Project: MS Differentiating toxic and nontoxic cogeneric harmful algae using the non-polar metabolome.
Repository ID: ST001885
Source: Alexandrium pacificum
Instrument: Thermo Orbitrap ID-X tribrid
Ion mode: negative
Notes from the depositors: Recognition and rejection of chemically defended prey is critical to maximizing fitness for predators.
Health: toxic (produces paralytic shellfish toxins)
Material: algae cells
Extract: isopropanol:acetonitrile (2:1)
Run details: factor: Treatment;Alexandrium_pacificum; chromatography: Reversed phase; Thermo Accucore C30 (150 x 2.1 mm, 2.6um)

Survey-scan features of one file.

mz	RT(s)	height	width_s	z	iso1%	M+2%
613.505	387	9.1e5	3	1	33	8
876.681	387	9.0e5	7	1	33	-
722.594	387	8.9e5	3	1	48	14
719.532	387	6.8e5	3	1	43	-
859.667	387	5.2e5	4	1	68	17
1407.878	387	3.8e5	4	1	111	44
843.672	387	2.6e5	6	-	-	-
761.703	387	2.6e5	9	1	62	-
677.645	387	2.5e5	15	-	-	-
943.688	387	2.1e5	7	-	-	-
1307.847	387	2.1e5	4	1	72	-
920.692	387	1.9e5	8	-	-	-
789.734	387	1.6e5	21	-	-	-
481.463	387	1.5e5	7	-	-	-
565.556	387	1.5e5	15	-	-	-
692.664	387	1.4e5	9	-	-	-
927.469	388	9.9e5	3	1	67	41
1047.715	388	3.9e5	4	1	59	30
1236.021	388	3.7e5	4	1	90	36
823.646	388	3.3e5	4	1	59	-
1262.020	388	3.0e5	3	1	97	-
849.662	388	2.5e5	4	1	67	-
975.682	388	1.8e5	3	1	78	-
867.672	388	1.7e5	4	1	58	-
731.692	388	1.5e5	9	1	52	-
713.584	388	1.5e5	3	1	45	91
901.693	388	8.4e5	6	1	68	18
1455.912	388	3.0e5	3	1	82	40
973.666	388	2.7e5	4	1	59	-
647.635	388	2.6e5	15	1	50	-
629.491	388	2.4e5	4	1	34	-
895.704	388	2.2e5	8	1	55	-
619.567	388	2.1e5	7	-	-	-
579.535	388	1.9e5	8	1	37	-
1208.028	388	1.9e5	3	1	75	-
747.723	388	1.9e5	6	-	-	-
775.719	388	1.8e5	11	1	53	-
609.557	388	1.5e5	5	-	-	-
983.540	389	6.8e5	2	1	70	-
743.677	389	5.6e5	4	1	48	-
543.504	389	2.8e5	5	1	48	-
749.703	389	2.0e5	9	1	53	-
1101.728	389	1.9e5	4	1	75	-
1003.713	389	1.9e5	6	1	82	-
467.448	389	1.8e5	11	-	-	-
844.595	389	1.8e5	4	-	-	-
973.679	389	1.7e5	9	-	-	-
713.528	389	1.7e5	6	1	60	-
1062.065	389	4.5e5	3	1	73	-
869.688	389	4.5e5	8	1	76	-
745.599	389	3.7e5	6	1	55	-
1234.044	389	3.6e5	3	1	98	40
751.515	389	3.3e5	6	1	49	-
755.539	389	3.1e5	4	1	63	35
949.678	389	1.9e5	6	1	47	-
174.956	389	1.8e5	7	-	-	-
1148.054	389	1.8e5	3	1	67	-
713.557	389	1.6e5	3	-	-	-
923.663	389	1.5e5	3	-	-	-
1288.036	390	2.7e5	4	1	90	48
1274.102	390	2.5e5	3	1	113	-
946.708	390	2.2e5	8	-	-	-
779.616	390	4.3e5	3	1	41	-
825.641	390	3.6e5	4	1	66	-
919.688	390	3.1e5	8	-	-	-
1262.037	390	2.6e5	5	1	98	-
723.578	390	2.4e5	4	-	-	-
851.677	390	2.2e5	5	-	-	-
808.578	390	2.2e5	4	-	-	-
951.709	391	7.9e5	5	1	64	25
825.662	391	5.5e5	7	-	-	-
921.704	391	4.6e5	6	1	61	-
877.608	391	3.8e5	4	1	59	-
1084.729	391	3.1e5	4	1	77	29
715.573	391	2.6e5	4	-	-	-
929.651	391	2.0e5	4	1	66	-
716.576	391	2.0e5	3	-	-	-
955.544	391	1.9e5	3	1	58	-
1029.741	391	1.6e5	4	1	71	-
665.536	391	1.6e5	2	-	-	-
1006.712	391	1.4e5	4	-	-	-
809.575	392	6.5e5	5	1	60	21
623.573	392	6.3e5	3	1	37	-
791.583	392	5.0e5	3	1	61	15
955.725	392	4.2e5	3	1	68	25
947.720	392	3.8e5	6	1	58	-
945.704	392	3.1e5	7	-	-	-
911.698	392	2.5e5	3	1	58	-
1427.169	392	2.0e5	2	-	-	-
1100.747	392	1.7e5	5	1	41	-
259.002	392	1.5e5	19	-	-	-
937.699	392	1.5e5	5	-	-	-
709.543	392	6.7e5	4	1	54	-
907.602	392	3.6e5	4	1	55	-
835.590	392	3.3e5	3	1	51	-
960.641	392	2.5e5	3	-	-	-
1099.714	392	2.2e5	4	1	78	-
708.547	392	2.2e5	3	-	-	-
903.636	392	2.0e5	3	1	64	-
173.436	392	1.8e5	9	-	-	-
961.638	393	7.8e5	3	1	74	20
719.532	393	4.6e5	3	1	39	-
733.543	393	3.7e5	3	1	54	-
885.683	393	2.9e5	4	1	70	-
927.700	393	2.6e5	7	1	32	-
563.540	393	1.9e5	11	1	41	-
691.661	393	1.9e5	15	-	-	-
1349.819	393	1.4e5	4	1	89	-
605.562	393	1.4e5	3	-	-	-
1395.348	393	6.8e5	3	1	103	-
1005.741	393	4.8e5	5	1	79	24
757.693	393	3.1e5	4	1	56	-
667.878	393	3.1e5	3	2	68	-
829.620	393	1.7e5	9	1	58	-
299.099	394	5.3e5	12	1	14	-
876.380	394	4.1e5	3	1	43	-
345.104	394	2.7e5	12	-	-	-
605.551	394	2.4e5	6	1	48	-
763.719	394	2.3e5	15	1	53	-
745.708	394	2.3e5	11	-	-	-
769.580	394	1.9e5	6	1	59	-
847.631	394	1.4e5	6	-	-	-
405.071	394	1.4e5	11	-	-	-
943.464	394	1.5e5	4	1	64	-
1358.747	395	3.8e5	4	1	89	39
711.598	395	2.3e5	3	-	-	-
981.699	395	1.5e5	2	-	-	-
1123.747	396	3.4e5	4	1	90	-
997.699	396	2.7e5	4	1	63	77
1026.590	396	2.1e5	5	-	-	-
845.688	396	1.5e5	5	1	57	-
737.594	397	5.7e5	4	1	55	15
1071.715	397	2.4e5	4	1	70	-
1025.697	397	1.7e5	3	-	-	-
827.677	397	1.6e5	2	-	-	-
1061.450	398	9.9e5	3	1	73	99
930.705	398	6.7e5	3	1	64	24
705.677	398	6.1e5	15	1	53	-
763.610	398	5.5e5	3	1	55	-
1359.879	398	4.2e5	3	1	89	44
170.833	398	2.6e5	5	-	-	-
159.975	398	2.3e5	3	-	-	-
923.720	398	2.2e5	4	1	52	-
1043.789	398	1.7e5	3	1	69	-
851.677	398	4.6e5	6	1	66	-
1025.587	398	3.5e5	6	-	-	-
1604.903	398	2.2e5	3	1	119	60
927.697	398	2.2e5	3	1	71	-
1169.918	398	2.0e5	2	1	80	-
685.562	398	1.6e5	2	-	-	-
1155.737	398	1.6e5	2	-	-	-
172.830	398	1.5e5	7	-	-	-
695.547	399	4.3e5	4	1	55	14
1033.724	399	3.8e5	3	1	54	-
1025.731	399	3.1e5	3	1	51	-
674.886	399	3.1e5	3	2	62	-
1372.762	399	3.0e5	3	1	98	-
1005.597	399	2.5e5	4	1	80	-
1149.763	399	2.3e5	3	1	84	-
898.691	399	2.1e5	4	1	62	-
771.614	399	1.4e5	4	-	-	-
704.583	399	7.8e5	4	1	40	12
1073.731	399	5.4e5	4	1	63	-
777.662	399	3.9e5	3	1	58	-
825.662	400	9.7e5	7	1	68	16
1078.710	400	4.4e5	3	1	57	19
805.631	400	3.5e5	3	1	43	-
1223.728	400	1.7e5	4	-	-	-
633.583	400	1.5e5	7	1	39	-
1143.701	401	7.5e5	3	1	71	31
231.932	401	2.5e5	9	-	-	-
733.708	401	2.4e5	15	-	-	-
1470.368	401	5.6e5	3	1	92	73
1409.894	401	4.1e5	3	1	75	37
1469.367	401	3.7e5	3	-	-	-
719.692	401	2.6e5	17	-	-	-
924.707	401	2.0e5	5	1	48	-
877.693	402	1.5e5	7	1	76	-
1359.879	403	3.5e5	4	1	108	-
1483.944	403	2.3e5	3	1	92	51
973.735	403	2.1e5	3	-	-	-
724.610	403	3.6e5	4	1	57	-
946.692	404	3.9e5	4	1	67	30
1045.805	404	6.1e5	5	1	69	37
1270.824	404	5.7e5	4	1	67	34
844.595	404	2.1e5	6	1	45	-
1021.736	404	2.0e5	3	1	49	-
931.668	404	1.6e5	4	1	64	-
1103.745	405	7.0e5	3	1	72	26
705.576	405	2.8e5	4	1	41	-
1001.698	405	6.5e5	3	1	53	-
1003.713	405	4.1e5	3	1	61	-
856.689	405	3.6e5	4	1	47	15
903.636	405	2.7e5	3	1	46	-
1119.779	405	1.7e5	2	1	69	-
1245.826	405	1.6e5	3	1	90	-
1409.895	406	7.3e5	3	1	89	36
720.371	406	3.9e5	3	1	37	-
901.549	406	3.7e5	3	1	56	-
1071.821	406	1.7e5	3	1	59	-
173.436	406	1.4e5	8	-	-	-
861.683	406	5.9e5	3	1	46	19
887.699	406	3.8e5	4	1	68	-
785.575	406	2.4e5	4	1	46	-
803.750	406	2.1e5	22	1	65	-
1102.762	406	1.4e5	4	-	-	-
1543.386	407	3.6e5	3	1	132	-
1281.831	408	5.1e5	4	1	70	40
905.640	408	3.6e5	3	1	39	-
1309.863	408	3.3e5	4	1	83	47
1033.724	408	3.1e5	4	1	52	22
944.742	409	1.8e5	3	1	93	-
959.739	409	1.5e5	3	-	-	-
1193.750	410	4.9e5	4	1	84	35
689.681	410	3.1e5	11	1	46	-
955.740	410	2.6e5	3	1	54	21
856.712	410	1.9e5	3	-	-	-
577.556	410	1.9e5	4	-	-	-
1093.718	410	1.8e5	2	1	58	-
738.625	410	1.5e5	4	-	-	-
1223.728	410	1.4e5	4	1	89	-
684.547	410	9.1e5	3	-	-	-
827.677	410	8.2e5	4	1	68	-
957.683	410	5.4e5	5	1	67	23
1005.756	410	4.2e5	3	1	94	26
977.709	410	3.0e5	4	1	68	-
693.615	410	2.5e5	4	1	47	-
805.766	410	2.4e5	7	1	49	-
701.549	410	2.4e5	3	1	34	-
845.797	410	2.0e5	7	-	-	-
921.704	410	2.0e5	4	1	50	-
641.536	410	1.9e5	3	1	52	79
934.686	410	1.9e5	5	-	-	-
1056.773	410	1.9e5	3	1	65	-
1266.068	410	1.8e5	2	-	-	-
933.683	410	1.7e5	6	-	-	-
1157.752	410	1.6e5	3	1	51	-
509.495	410	1.6e5	6	1	40	-
647.598	410	1.5e5	6	1	44	-
791.750	410	1.5e5	8	1	67	-
1051.746	411	9.9e5	4	1	73	15
231.932	411	2.6e5	12	-	-	-
775.755	411	2.4e5	9	1	53	-
711.559	411	2.2e5	3	1	50	-
789.771	411	1.8e5	8	-	-	-
817.766	411	1.8e5	6	1	69	-
607.603	411	1.7e5	8	-	-	-
831.781	411	1.5e5	7	1	76	-
1183.768	411	7.5e5	3	1	76	31
747.724	411	6.5e5	9	1	52	17
1045.532	411	3.5e5	3	1	61	31
1617.404	411	3.3e5	3	1	139	-
607.578	412	5.7e5	4	1	44	-
1171.732	412	4.6e5	4	1	76	27
1027.725	412	4.5e5	7	1	89	-
1177.793	412	3.5e5	4	1	63	34
1335.879	412	2.6e5	7	1	87	-
1196.841	412	2.4e5	4	1	94	-
787.755	412	1.9e5	7	-	-	-
914.731	412	1.6e5	3	-	-	-
1222.857	413	5.6e5	4	1	77	30
926.723	413	4.1e5	4	1	86	22
1107.746	413	1.4e5	3	-	-	-
1127.777	413	6.0e5	3	1	103	-
765.625	413	1.8e5	4	1	55	-
879.709	414	8.6e5	6	1	69	21
1006.720	414	2.1e5	3	-	-	-
1071.701	414	1.6e5	4	1	86	-
717.713	414	7.7e5	13	1	48	-
905.725	414	5.6e5	5	1	62	21
1077.762	414	3.8e5	5	1	70	29
805.693	414	3.5e5	4	1	66	21
1106.789	414	1.5e5	3	1	67	-
1029.729	415	3.2e5	4	1	65	-
952.738	415	1.5e5	5	1	61	-
1210.858	415	4.0e5	3	1	99	36
1012.761	415	1.5e5	3	1	43	-
1031.744	416	5.4e5	3	1	66	23
859.751	416	3.2e5	3	1	56	17
1205.825	416	2.7e5	3	1	65	34
1277.775	416	2.3e5	5	1	100	58
723.578	416	2.0e5	3	1	48	-
761.739	416	2.0e5	9	-	-	-
1052.791	416	1.8e5	6	1	64	-
1691.425	416	1.7e5	3	1	138	-
728.641	416	1.6e5	4	1	46	-
158.975	416	9.7e5	4	-	-	-
1236.873	416	6.9e5	3	1	68	37
959.699	416	4.1e5	4	1	64	22
1073.836	416	3.1e5	4	1	69	-
1222.909	416	2.0e5	3	1	85	42
885.767	417	2.2e5	4	1	66	-
1409.895	417	1.7e5	4	1	98	-
985.714	419	3.6e5	7	1	84	25
1262.940	419	2.1e5	3	1	103	30
1003.746	419	1.9e5	3	1	67	-
956.742	419	1.5e5	3	1	64	-
1309.863	420	1.5e5	3	1	71	-
829.693	420	1.4e5	5	1	59	-
1040.791	420	7.1e5	3	1	58	29
752.641	420	2.1e5	3	1	53	-
1014.775	420	1.8e5	3	1	68	-
1036.783	420	1.5e5	4	1	81	-
1537.900	421	4.6e5	3	1	98	48
944.735	421	3.2e5	4	1	75	26
345.104	421	3.1e5	96	-	-	-
731.729	421	1.8e5	10	1	49	-
889.714	421	1.6e5	3	1	62	-
1094.838	421	2.2e5	6	1	81	35
1121.750	422	4.3e5	4	1	71	25
1185.784	423	5.8e5	4	1	83	30
945.683	423	3.4e5	4	1	64	24
748.403	423	2.9e5	3	-	-	-
831.709	423	2.4e5	4	1	57	26
721.647	423	1.8e5	4	1	43	-
924.731	424	2.8e5	4	1	66	-
1105.793	424	2.0e5	4	1	81	-
1147.766	424	1.7e5	4	1	72	-
1028.791	424	4.0e5	4	1	81	22
1231.841	424	2.1e5	4	1	89	39
1011.730	424	1.6e5	9	1	81	-
1085.752	424	1.5e5	4	1	54	33
1111.768	425	4.7e5	3	1	61	23
1057.760	425	1.5e5	4	1	63	-
958.751	426	1.7e5	3	1	82	-
1137.784	426	1.6e5	3	1	67	-
1108.853	426	1.5e5	3	-	-	-
1034.789	426	6.6e5	4	1	63	23
933.756	428	4.9e5	3	1	58	21
293.176	428	4.3e5	55	-	-	-
926.746	428	3.4e5	4	1	62	19
789.771	428	3.3e5	8	1	51	-
712.578	428	2.3e5	3	-	-	-
609.594	428	5.4e5	3	1	41	-
887.783	428	3.5e5	4	1	48	21
881.724	428	2.2e5	3	1	59	-
1060.804	428	1.5e5	3	1	71	-
759.760	429	3.8e5	13	-	-	-
1914.481	429	1.5e5	3	1	123	-
913.798	429	2.2e5	4	1	57	24
957.725	429	1.7e5	4	1	58	-
1148.810	429	1.7e5	5	1	86	-
1037.780	430	2.2e5	4	1	57	-
1060.768	430	2.0e5	3	1	83	-
1162.826	430	1.7e5	4	1	83	40
944.736	430	1.5e5	4	1	90	-
1565.931	431	3.3e5	4	1	105	62
760.763	431	2.1e5	11	-	-	-
299.099	432	5.5e5	135	-	-	-
952.762	432	1.4e5	3	1	59	-
1067.827	433	2.0e5	3	-	-	-
922.402	434	6.4e5	4	1	51	12
158.975	434	4.9e5	6	-	-	-
1108.854	434	2.7e5	4	1	76	37
1465.900	434	2.5e5	4	1	85	43
928.762	435	2.0e5	6	1	69	-
780.672	436	2.6e5	3	1	43	-
1624.151	437	4.1e5	3	1	98	55
1056.822	437	2.1e5	5	1	65	-
1113.783	438	4.4e5	4	1	75	32
749.678	438	4.4e5	3	1	50	-
1082.838	438	4.3e5	4	1	64	25
978.777	438	2.7e5	4	1	60	21
1162.825	438	1.4e5	4	1	66	-
1139.799	439	1.9e5	4	1	76	33
1383.928	440	8.4e5	4	1	82	48
776.434	440	1.6e5	3	-	-	-
1265.846	440	1.4e5	4	1	87	45
878.746	442	3.0e5	4	1	70	-
1096.854	442	2.7e5	4	1	76	34
841.637	442	1.9e5	3	1	60	-
1537.166	443	2.0e5	4	1	95	56
248.961	444	3.2e5	14	-	-	-
873.683	444	2.2e5	3	1	46	-
1523.054	444	2.0e5	5	1	105	39
1011.772	444	1.9e5	3	1	72	28
231.932	447	1.4e5	7	-	-	-
1108.854	448	2.3e5	4	1	65	26
751.694	448	1.8e5	4	1	57	-
844.595	449	1.5e5	4	-	-	-
1588.086	449	1.5e5	5	1	104	62
1453.932	449	2.2e5	4	1	84	45
1411.960	450	4.7e5	4	1	88	46
801.807	450	1.9e5	6	1	70	26
904.762	450	3.2e5	4	1	46	20
1635.166	450	1.8e5	5	1	98	75
930.778	450	1.6e5	3	1	56	-
880.741	452	5.0e5	4	1	58	23
950.433	452	3.0e5	4	1	60	-
1488.054	453	2.6e5	4	1	73	39
158.975	453	2.4e5	6	-	-	-
777.709	453	1.7e5	3	1	48	-
1514.069	454	1.9e5	4	1	116	68
1477.145	456	4.1e5	4	1	111	53
1451.130	456	2.0e5	4	1	91	57
1503.161	457	1.5e5	4	1	124	69
906.777	458	3.2e5	4	1	58	18
1540.085	459	2.0e5	4	1	94	53
1435.992	459	1.8e5	4	1	105	60
1502.070	460	1.8e5	4	1	103	41
